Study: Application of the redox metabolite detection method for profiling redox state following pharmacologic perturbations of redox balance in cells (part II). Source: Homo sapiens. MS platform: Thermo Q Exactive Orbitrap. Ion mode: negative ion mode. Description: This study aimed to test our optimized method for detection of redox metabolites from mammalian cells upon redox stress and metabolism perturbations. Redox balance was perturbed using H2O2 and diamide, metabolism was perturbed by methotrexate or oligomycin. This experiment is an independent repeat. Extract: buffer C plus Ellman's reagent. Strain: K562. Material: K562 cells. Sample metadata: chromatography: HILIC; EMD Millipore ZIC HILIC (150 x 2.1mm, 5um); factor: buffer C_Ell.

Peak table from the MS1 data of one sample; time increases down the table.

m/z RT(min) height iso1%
293.010 8.69 7.3e4 -
641.716 8.69 6.7e4 -
319.031 8.69 6.4e4 -
235.046 8.69 6.1e4 -
322.051 8.69 6.0e4 -
680.249 8.70 8.4e4 -
163.074 8.72 3.3e5 -
233.155 8.72 1.7e5 -
327.057 8.72 1.2e5 -
249.109 8.72 1.2e5 -
355.068 8.72 1.1e5 -
378.086 8.72 1.1e5 -
99.045 8.72 9.6e4 -
549.176 8.72 8.6e4 -
448.123 8.72 8.1e4 -
483.098 8.72 7.2e4 -
322.083 8.72 6.8e4 -
566.480 8.72 6.6e4 -
682.247 8.72 6.5e4 12
352.028 8.72 6.2e4 -
351.075 8.74 1.4e5 -
112.052 8.76 1.0e6 -
166.039 8.76 9.3e5 -
197.022 8.76 8.7e5 -
554.213 8.76 4.3e5 21
328.117 8.76 4.0e5 -
297.109 8.76 3.5e5 -
168.036 8.76 3.2e5 -
690.321 8.76 2.5e5 -
194.049 8.76 2.2e5 -
334.126 8.76 2.2e5 -
283.265 8.76 1.7e5 -
331.555 8.76 1.6e5 -
335.017 8.76 1.3e5 -
299.106 8.76 1.2e5 -
588.176 8.76 1.1e5 -
187.098 8.76 9.0e4 -
78.959 8.76 8.5e4 -
423.143 8.76 8.4e4 -
302.101 8.76 8.2e4 -
227.993 8.76 7.8e4 -
341.151 8.76 7.4e4 -
250.145 8.76 7.2e4 -
463.115 8.76 7.2e4 -
346.128 8.76 6.6e4 -
245.959 8.76 6.5e4 -
241.072 8.76 6.4e4 -
383.066 8.76 6.1e4 -
692.319 8.78 6.2e4 -
188.021 8.79 6.9e5 -
211.002 8.79 6.8e5 -
664.120 8.79 5.5e5 26
288.120 8.79 3.1e5 17
152.044 8.79 2.7e5 -
190.018 8.79 2.2e5 -
81.046 8.79 2.1e5 -
140.982 8.79 2.1e5 -
316.117 8.79 2.0e5 -
396.096 8.79 2.0e5 -
226.049 8.79 1.9e5 -
159.067 8.79 1.4e5 -
235.122 8.79 1.3e5 -
131.059 8.79 1.3e5 -
295.886 8.79 1.3e5 -
168.082 8.79 1.2e5 -
185.112 8.79 1.2e5 -
346.090 8.79 1.2e5 -
155.059 8.79 1.1e5 -
123.999 8.79 9.4e4 -
116.035 8.79 9.3e4 -
411.166 8.79 8.3e4 -
242.067 8.79 7.2e4 -
254.016 8.79 6.8e4 -
400.413 8.79 6.8e4 -
350.078 8.79 6.4e4 -
345.106 8.79 6.2e4 -
328.079 8.81 1.5e5 -
559.249 8.81 1.5e5 39
245.013 8.81 6.2e4 -
383.101 8.83 7.7e5 13
166.023 8.83 7.5e5 -
352.094 8.83 6.3e5 -
283.114 8.83 6.1e5 3
304.079 8.83 3.6e5 -
436.160 8.83 2.5e5 21
397.089 8.83 2.3e5 24
365.053 8.83 2.2e5 -
382.105 8.83 2.1e5 -
212.065 8.83 2.0e5 -
261.132 8.83 1.9e5 -
227.202 8.83 1.7e5 -
137.036 8.83 1.1e5 -
224.057 8.83 1.1e5 -
245.053 8.83 1.0e5 -
395.100 8.83 9.8e4 -
385.116 8.83 9.6e4 -
185.082 8.83 9.2e4 -
397.116 8.83 8.1e4 -
649.306 8.83 8.1e4 -
413.040 8.83 8.0e4 -
223.028 8.83 7.9e4 -
392.202 8.83 7.9e4 -
226.018 8.83 7.4e4 -
387.155 8.83 7.4e4 -
403.196 8.83 7.3e4 -
381.074 8.83 6.7e4 22
111.020 8.83 6.2e4 -
235.046 8.83 6.1e4 -
364.056 8.83 6.1e4 -
307.115 8.85 2.2e5 -
168.013 8.86 7.8e5 -
357.068 8.86 5.0e5 17
171.139 8.86 2.7e5 -
95.934 8.86 2.2e5 -
139.978 8.86 2.0e5 -
211.083 8.86 1.7e5 -
293.036 8.86 1.5e5 -
177.041 8.86 1.4e5 -
339.075 8.86 1.2e5 -
375.079 8.86 1.0e5 -
387.061 8.86 9.0e4 -
369.085 8.86 8.5e4 -
399.132 8.86 8.0e4 -
304.069 8.86 7.7e4 -
230.013 8.86 7.1e4 -
540.217 8.86 6.7e4 -
261.150 8.86 6.1e4 -
341.073 8.86 6.0e4 -
387.079 8.88 1.3e5 -
394.081 8.90 3.8e5 -
197.943 8.90 2.0e5 -
224.065 8.90 1.8e5 -
247.059 8.90 1.8e5 -
258.062 8.90 1.7e5 -
125.018 8.90 1.4e5 -
380.048 8.90 1.0e5 -
417.189 8.90 9.3e4 -
113.055 8.90 8.9e4 -
398.059 8.90 8.8e4 -
228.081 8.90 8.5e4 -
357.047 8.90 7.7e4 -
293.010 8.90 7.5e4 -
283.103 8.90 7.5e4 -
287.041 8.90 6.2e4 -
430.010 8.92 6.8e4 -
302.959 8.94 6.5e5 -
255.992 8.94 4.1e5 -
139.980 8.94 3.4e5 -
139.990 8.94 3.3e5 -
194.046 8.94 2.7e5 -
90.028 8.94 2.6e5 -
217.038 8.94 2.5e5 -
129.092 8.94 1.8e5 -
374.115 8.94 1.7e5 -
277.033 8.94 1.6e5 -
282.973 8.94 1.6e5 -
304.954 8.94 1.5e5 -
317.025 8.94 1.5e5 -
516.028 8.94 1.3e5 -
396.084 8.94 1.3e5 -
199.940 8.94 1.0e5 -
282.066 8.94 9.7e4 -
269.088 8.94 9.6e4 -
353.994 8.94 9.3e4 -
291.072 8.94 9.3e4 -
191.039 8.94 8.9e4 -
329.013 8.94 8.2e4 -
256.237 8.94 7.8e4 -
238.128 8.94 7.7e4 -
411.014 8.94 7.6e4 -
239.060 8.94 7.4e4 -
155.108 8.94 6.5e4 -
226.982 8.94 6.1e4 -
448.020 8.94 6.1e4 -
280.977 8.96 5.7e5 -
494.047 8.96 2.3e5 30
547.169 8.96 1.6e5 35
140.984 8.97 7.7e5 -
149.046 8.97 4.4e5 -
383.986 8.97 3.8e5 -
95.934 8.97 3.7e5 -
378.073 8.97 3.6e5 -
72.993 8.97 3.3e5 -
130.015 8.97 3.3e5 -
270.011 8.97 2.9e5 -
151.985 8.97 2.4e5 -
72.017 8.97 2.2e5 -
243.028 8.97 2.1e5 -
199.171 8.97 2.1e5 -
353.073 8.97 2.0e5 -
141.017 8.97 1.7e5 -
212.003 8.97 1.5e5 -
76.970 8.97 1.5e5 -
339.201 8.97 1.5e5 -
559.134 8.97 1.5e5 -
88.012 8.97 1.4e5 -
153.017 8.97 1.3e5 -
110.025 8.97 1.3e5 -
331.018 8.97 1.2e5 -
246.020 8.97 1.1e5 -
